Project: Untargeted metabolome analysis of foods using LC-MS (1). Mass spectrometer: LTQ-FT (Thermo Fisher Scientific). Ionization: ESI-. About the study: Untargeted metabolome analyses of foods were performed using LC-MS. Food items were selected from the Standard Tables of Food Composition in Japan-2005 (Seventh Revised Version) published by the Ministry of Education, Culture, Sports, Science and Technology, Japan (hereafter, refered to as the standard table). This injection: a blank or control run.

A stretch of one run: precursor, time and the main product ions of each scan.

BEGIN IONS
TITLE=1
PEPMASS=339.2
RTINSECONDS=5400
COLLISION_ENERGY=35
321.3 100
183.0 56
323.3 37
295.3 17
339.4 13
184.1 9
322.0 8
271.2 7
197.0 5
198.0 5
276.2 4
253.2 4
303.3 4
169.5 3
311.3 3
212.2 2
239.1 2
310.0 2
279.3 2
END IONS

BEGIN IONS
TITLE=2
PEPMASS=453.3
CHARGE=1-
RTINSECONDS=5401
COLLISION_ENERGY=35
407.3 100
435.2 7
397.0 3
END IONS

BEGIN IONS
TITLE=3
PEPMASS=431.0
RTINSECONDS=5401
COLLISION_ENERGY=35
413.2 100
412.4 69
341.6 64
388.2 38
385.4 35
241.9 30
414.2 29
343.3 28
283.1 23
218.9 22
281.1 22
170.1 17
331.1 15
338.0 13
377.5 13
342.4 13
398.3 13
386.1 12
202.1 11
423.3 10
230.9 10
148.9 10
END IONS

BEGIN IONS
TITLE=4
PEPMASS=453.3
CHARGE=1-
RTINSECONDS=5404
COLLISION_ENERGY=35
407.4 100
435.1 9
409.2 4
END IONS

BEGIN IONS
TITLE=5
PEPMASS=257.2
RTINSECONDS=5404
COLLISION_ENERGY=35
239.1 100
213.2 50
241.1 14
237.0 14
211.1 12
195.3 10
170.9 10
169.0 7
131.0 6
177.2 6
132.8 6
97.0 6
92.8 5
157.1 5
230.3 4
240.0 4
173.1 3
221.2 3
144.9 3
141.1 2
END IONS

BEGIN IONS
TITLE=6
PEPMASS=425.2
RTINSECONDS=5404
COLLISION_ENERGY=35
407.2 100
381.3 40
397.3 33
327.6 26
407.9 26
391.5 26
337.3 25
353.3 22
402.4 21
389.4 20
409.0 17
351.5 15
277.0 13
379.4 13
365.1 12
370.0 12
383.1 11
255.2 11
390.5 11
374.7 10
156.9 9
199.3 9
END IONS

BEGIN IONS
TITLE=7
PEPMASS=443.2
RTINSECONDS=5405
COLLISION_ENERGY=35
387.4 100
425.1 46
389.4 38
397.5 28
353.4 24
358.9 22
407.5 21
398.6 20
335.1 20
388.6 19
313.4 18
339.2 15
324.3 15
383.3 14
390.4 12
406.3 12
337.3 11
385.2 9
208.8 8
224.9 8
367.5 8
152.0 7
END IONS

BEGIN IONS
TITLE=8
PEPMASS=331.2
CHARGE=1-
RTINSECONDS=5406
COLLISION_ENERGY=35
313.3 100
253.2 16
295.2 11
269.3 9
251.2 4
235.0 4
285.1 4
247.1 2
270.7 2
288.2 2
END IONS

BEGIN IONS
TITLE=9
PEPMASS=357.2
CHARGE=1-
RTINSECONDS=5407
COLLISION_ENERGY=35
339.4 100
341.2 22
323.2 9
315.4 8
285.3 8
299.3 7
215.1 6
229.2 5
271.1 3
173.1 3
171.0 3
263.3 3
257.2 3
313.3 2
227.1 2
END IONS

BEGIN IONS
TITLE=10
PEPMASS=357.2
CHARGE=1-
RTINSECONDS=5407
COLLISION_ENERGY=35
341.3 100
343.4 6
END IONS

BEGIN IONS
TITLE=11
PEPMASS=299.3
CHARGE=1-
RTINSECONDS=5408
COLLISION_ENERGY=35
281.3 100
255.3 43
253.4 42
283.2 23
263.3 17
264.0 14
261.9 13
227.3 13
237.0 10
239.1 6
185.0 4
280.1 4
197.2 3
255.9 3
205.1 3
221.1 3
171.2 3
245.4 3
267.2 3
113.1 2
END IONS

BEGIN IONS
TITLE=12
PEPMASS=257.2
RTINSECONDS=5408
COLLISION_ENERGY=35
239.0 100
213.2 21
241.0 20
197.1 13
130.2 12
211.2 11
219.1 7
195.2 7
242.3 6
221.0 4
239.8 4
187.3 4
199.0 4
200.0 3
173.3 3
185.1 3
145.9 2
END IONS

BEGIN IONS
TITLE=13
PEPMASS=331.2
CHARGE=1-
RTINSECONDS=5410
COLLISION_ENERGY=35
313.3 100
251.2 16
253.2 11
287.1 5
295.3 5
267.2 4
269.4 4
302.9 3
275.2 3
288.0 2
245.9 2
END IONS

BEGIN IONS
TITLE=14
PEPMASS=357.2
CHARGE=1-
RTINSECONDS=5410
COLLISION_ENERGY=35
339.3 100
341.3 24
313.2 7
315.3 7
187.1 5
297.3 5
329.5 5
323.3 5
213.3 4
243.2 4
259.0 4
299.3 4
325.4 3
255.3 3
311.2 3
285.2 3
257.2 3
321.3 3
229.1 2
END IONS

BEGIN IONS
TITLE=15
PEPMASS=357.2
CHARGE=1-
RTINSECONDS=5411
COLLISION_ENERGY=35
341.3 100
343.4 5
END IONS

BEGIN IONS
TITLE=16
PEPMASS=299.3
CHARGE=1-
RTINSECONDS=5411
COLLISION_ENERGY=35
281.3 100
253.3 30
237.2 29
255.0 27
283.1 25
263.7 22
199.1 11
171.0 10
256.8 9
184.9 8
284.1 6
299.3 6
255.6 6
226.5 5
279.3 4
267.2 4
227.3 3
223.1 3
221.2 3
186.1 3
148.8 3
243.2 3
END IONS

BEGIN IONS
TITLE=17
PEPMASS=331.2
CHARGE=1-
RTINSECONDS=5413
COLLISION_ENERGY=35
313.3 100
251.2 11
253.5 8
287.2 4
295.3 4
269.3 3
235.3 3
314.0 2
330.9 2
167.2 2
END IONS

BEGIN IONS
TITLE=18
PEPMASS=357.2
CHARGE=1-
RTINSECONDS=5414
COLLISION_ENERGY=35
339.2 100
341.4 17
323.2 8
297.4 6
271.1 6
215.2 5
315.2 5
325.4 4
243.1 4
299.4 4
229.2 4
311.3 4
259.1 3
257.3 3
187.1 3
171.1 3
199.1 3
295.1 2
245.3 2
263.2 2
283.1 2
201.1 2
END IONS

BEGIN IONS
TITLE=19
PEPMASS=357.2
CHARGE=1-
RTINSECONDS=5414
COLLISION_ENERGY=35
341.3 100
343.3 3
342.2 3
END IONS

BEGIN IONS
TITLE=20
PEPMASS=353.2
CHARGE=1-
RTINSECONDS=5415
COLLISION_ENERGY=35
335.2 100
337.3 21
259.3 8
336.4 6
309.4 6
291.6 3
223.3 3
319.0 3
317.3 3
194.1 2
307.2 2
END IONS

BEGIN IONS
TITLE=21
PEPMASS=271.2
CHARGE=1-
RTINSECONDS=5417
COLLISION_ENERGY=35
253.1 100
225.3 54
227.1 21
255.2 15
235.2 14
209.3 11
251.2 8
197.2 7
254.0 6
230.0 4
198.1 4
141.0 4
228.9 3
267.4 3
211.4 3
207.1 2
END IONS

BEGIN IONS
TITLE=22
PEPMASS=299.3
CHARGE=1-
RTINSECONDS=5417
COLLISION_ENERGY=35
281.3 100
253.3 41
255.2 38
263.1 32
283.3 21
237.3 20
185.0 19
261.9 12
199.2 9
263.9 9
239.3 7
171.2 7
227.2 7
257.1 6
267.0 5
213.1 4
215.0 4
256.1 4
271.1 4
245.2 3
225.4 3
265.1 3
END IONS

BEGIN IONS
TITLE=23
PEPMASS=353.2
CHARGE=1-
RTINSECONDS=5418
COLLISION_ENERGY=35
335.3 100
337.3 23
259.2 8
309.2 7
307.2 6
338.3 5
243.4 4
182.9 3
336.4 3
285.3 3
317.1 3
254.5 2
END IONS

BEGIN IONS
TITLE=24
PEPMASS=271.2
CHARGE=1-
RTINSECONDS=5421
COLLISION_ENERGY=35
253.2 100
225.3 47
235.2 28
227.1 17
129.1 11
211.2 9
212.9 9
197.2 6
251.3 6
228.9 5
209.4 4
243.0 4
241.4 4
236.0 3
233.4 2
END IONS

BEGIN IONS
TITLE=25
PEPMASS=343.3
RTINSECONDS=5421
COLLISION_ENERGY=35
325.3 100
327.3 9
311.4 8
299.2 5
255.4 4
315.6 3
227.3 3
281.2 3
300.2 2
216.3 2
298.1 2
END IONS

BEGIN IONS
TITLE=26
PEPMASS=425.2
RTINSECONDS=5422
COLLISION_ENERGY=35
407.4 100
379.0 25
381.5 22
380.5 18
389.4 13
379.6 10
366.2 10
197.2 9
371.6 9
266.9 9
387.2 8
331.1 8
317.7 7
277.5 7
299.2 6
377.4 6
363.5 5
383.5 5
173.1 5
283.3 5
370.9 4
335.5 4
END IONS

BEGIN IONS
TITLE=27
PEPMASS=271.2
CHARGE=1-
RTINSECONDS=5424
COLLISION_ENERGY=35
253.1 100
225.2 50
227.2 24
209.2 10
235.3 8
255.3 8
243.1 6
203.1 5
239.1 4
141.0 4
210.2 3
228.6 3
94.8 3
115.0 3
85.0 2
END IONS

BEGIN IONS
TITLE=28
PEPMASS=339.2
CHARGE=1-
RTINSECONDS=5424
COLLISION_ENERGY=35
321.2 100
183.0 57
323.2 38
295.2 10
184.0 9
196.9 7
339.2 6
245.2 5
271.3 4
311.3 4
275.3 3
241.3 3
322.2 3
225.2 2
211.2 2
239.2 2
170.0 2
END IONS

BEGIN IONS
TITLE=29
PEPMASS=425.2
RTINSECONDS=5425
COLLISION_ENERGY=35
407.3 100
353.2 13
408.4 12
327.5 12
381.3 10
156.8 10
361.4 8
225.4 7
379.2 7
392.9 7
349.1 7
405.1 6
329.8 5
293.0 5
333.4 4
351.2 4
388.7 3
313.0 3
363.9 3
339.4 3
177.1 3
335.3 3
END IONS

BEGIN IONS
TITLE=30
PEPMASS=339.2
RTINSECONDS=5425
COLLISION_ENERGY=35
321.2 100
183.1 56
323.3 47
184.1 14
339.3 11
197.1 8
295.3 7
271.3 4
170.2 4
225.1 4
269.2 4
197.9 4
245.3 3
275.3 3
243.0 3
291.4 3
311.0 3
239.0 2
END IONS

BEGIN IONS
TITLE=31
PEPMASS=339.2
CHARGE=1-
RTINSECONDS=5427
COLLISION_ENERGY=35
321.3 100
183.1 68
323.3 53
295.2 13
271.3 8
196.9 8
275.2 8
170.0 7
239.2 6
245.5 4
183.9 4
226.2 3
303.3 3
129.1 2
210.9 2
END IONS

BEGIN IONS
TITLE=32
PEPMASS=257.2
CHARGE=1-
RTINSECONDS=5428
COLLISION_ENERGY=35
239.2 100
241.1 40
211.2 35
213.1 20
237.4 12
221.1 11
154.7 7
195.0 6
235.1 5
241.9 3
222.0 3
129.9 3
169.0 2
92.6 2
197.3 2
END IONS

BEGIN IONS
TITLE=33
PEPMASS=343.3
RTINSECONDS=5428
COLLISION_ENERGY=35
325.3 100
327.3 5
311.3 4
283.1 2
293.4 2
245.5 2
END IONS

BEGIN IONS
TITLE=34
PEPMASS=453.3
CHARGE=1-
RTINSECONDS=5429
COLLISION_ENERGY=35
407.4 100
435.3 13
409.3 3
391.4 3
395.5 2
END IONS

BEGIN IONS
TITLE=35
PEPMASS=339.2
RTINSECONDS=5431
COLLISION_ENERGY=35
321.2 100
183.0 63
323.3 32
295.1 9
321.9 7
271.3 5
184.0 5
196.9 5
303.5 5
225.1 5
339.3 4
275.3 3
296.0 3
293.3 2
170.1 2
311.2 2
END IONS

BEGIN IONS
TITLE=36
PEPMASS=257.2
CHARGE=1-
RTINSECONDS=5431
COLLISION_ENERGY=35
239.0 100
211.2 64
241.1 42
213.1 31
184.9 12
237.1 11
197.1 10
93.0 9
143.2 8
221.0 8
171.2 8
74.9 7
239.9 7
141.0 6
173.2 6
214.9 5
195.2 5
163.3 5
219.5 4
227.3 3
214.3 3
186.0 3
END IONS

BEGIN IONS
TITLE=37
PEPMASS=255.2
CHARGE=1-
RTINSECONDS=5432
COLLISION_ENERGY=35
211.2 100
237.2 62
238.0 4
239.0 2
END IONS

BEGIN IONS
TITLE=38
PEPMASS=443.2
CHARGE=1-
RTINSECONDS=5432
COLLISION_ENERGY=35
425.3 100
387.3 96
353.3 45
407.2 36
390.4 33
293.0 29
397.4 28
424.3 24
277.3 19
388.4 18
399.5 18
389.4 18
358.0 15
313.7 14
237.4 14
415.4 11
301.2 10
395.4 9
363.1 9
222.2 9
383.4 9
413.1 8
END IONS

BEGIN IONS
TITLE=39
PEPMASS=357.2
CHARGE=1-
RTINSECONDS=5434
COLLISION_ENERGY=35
339.3 100
341.2 25
323.3 12
215.1 6
299.3 6
257.1 5
263.3 4
271.2 4
285.3 4
297.4 4
313.3 3
173.1 3
311.5 2
229.1 2
END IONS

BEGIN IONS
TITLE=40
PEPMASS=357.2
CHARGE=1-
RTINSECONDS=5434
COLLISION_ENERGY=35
341.3 100
343.3 4
END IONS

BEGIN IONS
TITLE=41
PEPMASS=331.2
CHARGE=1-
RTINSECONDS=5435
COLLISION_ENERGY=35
313.3 100
251.2 9
295.2 9
253.4 6
284.9 5
288.3 3
235.2 3
259.0 3
299.1 2
315.2 2
END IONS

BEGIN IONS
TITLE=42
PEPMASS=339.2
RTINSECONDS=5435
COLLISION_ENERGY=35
321.3 100
183.0 57
323.3 49
184.0 8
197.2 7
339.5 6
245.4 6
275.4 5
169.7 5
295.1 4
239.3 4
253.2 4
273.3 4
311.3 3
260.9 3
267.3 3
283.4 3
280.4 2
301.0 2
END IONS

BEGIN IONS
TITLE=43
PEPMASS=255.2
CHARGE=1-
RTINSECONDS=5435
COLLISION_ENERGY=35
211.2 100
237.1 64
238.9 4
197.1 3
227.0 2
END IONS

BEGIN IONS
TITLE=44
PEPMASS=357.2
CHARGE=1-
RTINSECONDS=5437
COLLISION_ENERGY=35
339.3 100
341.4 20
340.8 11
297.3 7
299.3 6
323.2 5
285.2 5
271.2 5
215.2 4
315.3 4
187.1 4
213.3 4
257.2 4
229.1 4
283.4 3
321.3 3
201.1 3
269.3 3
END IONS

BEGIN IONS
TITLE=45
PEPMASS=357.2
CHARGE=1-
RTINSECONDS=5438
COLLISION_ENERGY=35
341.3 100
343.2 3
END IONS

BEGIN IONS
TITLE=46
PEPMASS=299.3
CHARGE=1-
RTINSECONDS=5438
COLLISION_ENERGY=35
281.3 100
253.3 51
255.3 35
237.3 22
263.0 19
262.2 14
264.0 13
283.3 9
227.5 8
284.1 7
256.2 7
239.3 6
267.2 6
214.2 6
254.6 5
92.9 5
296.7 4
199.1 4
225.3 4
213.2 4
279.6 4
215.1 3
END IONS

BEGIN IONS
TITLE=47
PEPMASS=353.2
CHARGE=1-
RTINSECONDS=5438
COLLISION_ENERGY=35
335.2 100
337.3 21
259.3 15
309.2 11
336.3 5
283.2 4
257.3 3
183.2 3
325.5 3
310.0 2
233.1 2
184.1 2
311.1 2
END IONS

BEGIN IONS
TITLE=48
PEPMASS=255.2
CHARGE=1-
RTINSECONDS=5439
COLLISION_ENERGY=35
211.3 100
237.1 80
238.0 5
212.3 4
197.3 3
227.1 2
END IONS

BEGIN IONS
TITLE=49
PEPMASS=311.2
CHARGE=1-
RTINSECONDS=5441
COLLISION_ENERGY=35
182.9 100
293.2 44
249.2 31
311.3 20
184.0 12
267.3 10
247.2 8
197.1 6
170.0 5
239.1 5
253.2 3
198.1 2
END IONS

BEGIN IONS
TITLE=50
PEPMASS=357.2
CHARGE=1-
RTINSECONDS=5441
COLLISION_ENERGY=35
339.3 100
341.2 21
271.3 6
323.2 6
285.4 6
257.2 4
297.3 4
311.1 4
313.3 4
315.3 4
299.4 3
325.3 3
263.2 3
199.2 3
172.9 3
171.2 3
259.1 2
283.4 2
215.1 2
243.2 2
END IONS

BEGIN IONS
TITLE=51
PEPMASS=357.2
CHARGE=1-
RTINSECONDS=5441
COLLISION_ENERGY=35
341.4 100
343.4 5
END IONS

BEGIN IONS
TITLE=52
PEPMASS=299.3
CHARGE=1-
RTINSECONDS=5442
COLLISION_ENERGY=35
281.4 100
255.2 46
253.1 43
237.3 32
185.0 30
263.0 24
263.9 23
241.0 18
283.1 16
254.2 12
261.8 11
238.4 10
235.2 9
211.1 7
280.7 7
199.2 6
165.0 5
227.3 5
284.2 5
213.4 5
274.0 4
163.1 4
END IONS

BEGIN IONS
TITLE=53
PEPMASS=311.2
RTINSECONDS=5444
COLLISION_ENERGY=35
183.0 100
293.2 49
249.2 30
311.3 24
197.1 17
183.9 13
267.1 12
247.2 12
239.2 4
255.0 4
283.2 4
198.1 3
170.0 3
268.8 3
253.2 2
282.5 2
212.2 2
209.2 2
END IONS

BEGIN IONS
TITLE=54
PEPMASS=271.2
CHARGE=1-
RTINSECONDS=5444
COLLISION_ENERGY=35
253.3 100
225.3 63
227.1 25
235.2 21
251.2 10
255.2 9
229.2 8
213.0 3
209.1 3
114.8 2
243.4 2
80.9 2
238.8 2
END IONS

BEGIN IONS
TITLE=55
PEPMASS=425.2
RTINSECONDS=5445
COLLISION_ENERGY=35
407.3 100
381.2 46
327.3 17
408.9 14
364.5 13
379.3 10
199.1 10
340.0 10
335.2 8
267.1 8
321.0 7
293.4 6
323.5 6
226.9 6
390.4 6
285.2 5
383.0 5
382.3 4
272.2 4
135.3 4
363.2 4
124.9 4
END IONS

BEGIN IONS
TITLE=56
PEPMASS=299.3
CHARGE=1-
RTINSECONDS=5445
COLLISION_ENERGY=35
281.3 100
255.2 77
253.3 65
283.2 53
237.1 35
280.7 28
199.2 21
263.6 19
227.3 18
213.7 17
185.1 15
225.0 14
262.0 11
266.9 10
228.9 9
241.1 9
239.3 8
205.2 5
183.4 5
279.1 5
282.2 5
271.2 4
END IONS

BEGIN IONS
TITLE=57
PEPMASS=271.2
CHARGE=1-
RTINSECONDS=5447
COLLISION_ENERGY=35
253.1 100
225.3 43
227.2 17
235.2 12
197.1 8
229.3 7
255.2 7
215.0 5
189.1 5
251.3 4
241.1 4
205.0 3
183.1 3
213.2 3
123.3 2
209.1 2
END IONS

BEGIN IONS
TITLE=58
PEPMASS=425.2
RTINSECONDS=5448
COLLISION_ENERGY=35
407.3 100
381.5 34
408.4 23
380.8 21
337.3 14
379.3 11
249.0 10
300.9 9
353.5 9
229.1 8
331.5 8
335.3 7
280.8 6
405.1 5
157.1 5
255.2 4
351.0 4
271.0 4
327.5 4
340.1 3
241.6 3
183.0 2
END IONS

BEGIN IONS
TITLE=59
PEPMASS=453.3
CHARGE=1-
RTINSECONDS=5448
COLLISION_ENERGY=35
407.3 100
435.2 15
434.3 4
398.9 2
393.2 2
END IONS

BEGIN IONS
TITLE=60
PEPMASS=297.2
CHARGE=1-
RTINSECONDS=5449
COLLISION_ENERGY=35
253.3 100
183.1 68
279.3 44
184.1 22
281.2 13
261.8 10
255.3 7
225.2 6
297.2 6
237.4 5
239.3 5
197.0 5
251.0 4
170.0 4
259.8 3
233.3 3
282.1 3
181.2 3
235.2 3
213.2 2
269.2 2
223.2 2
END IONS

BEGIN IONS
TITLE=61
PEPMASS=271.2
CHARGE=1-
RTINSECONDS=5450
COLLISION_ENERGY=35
253.2 100
225.3 47
227.2 16
235.2 15
197.3 9
255.3 9
211.2 6
209.1 5
143.0 4
244.2 4
251.3 4
213.1 4
141.1 2
185.1 2
END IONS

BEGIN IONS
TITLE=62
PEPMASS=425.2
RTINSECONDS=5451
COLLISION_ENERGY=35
407.4 100
389.0 32
181.2 30
380.9 29
379.1 14
381.7 13
408.1 12
369.6 12
362.7 11
365.2 11
327.3 10
363.4 8
197.3 8
357.4 7
233.3 6
305.0 6
406.3 5
267.3 5
185.0 5
390.2 4
337.5 4
281.1 3
END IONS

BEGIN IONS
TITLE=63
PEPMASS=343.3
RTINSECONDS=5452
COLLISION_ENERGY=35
325.3 100
327.4 13
311.1 12
299.2 10
283.0 4
297.2 3
255.2 3
249.3 3
298.6 2
END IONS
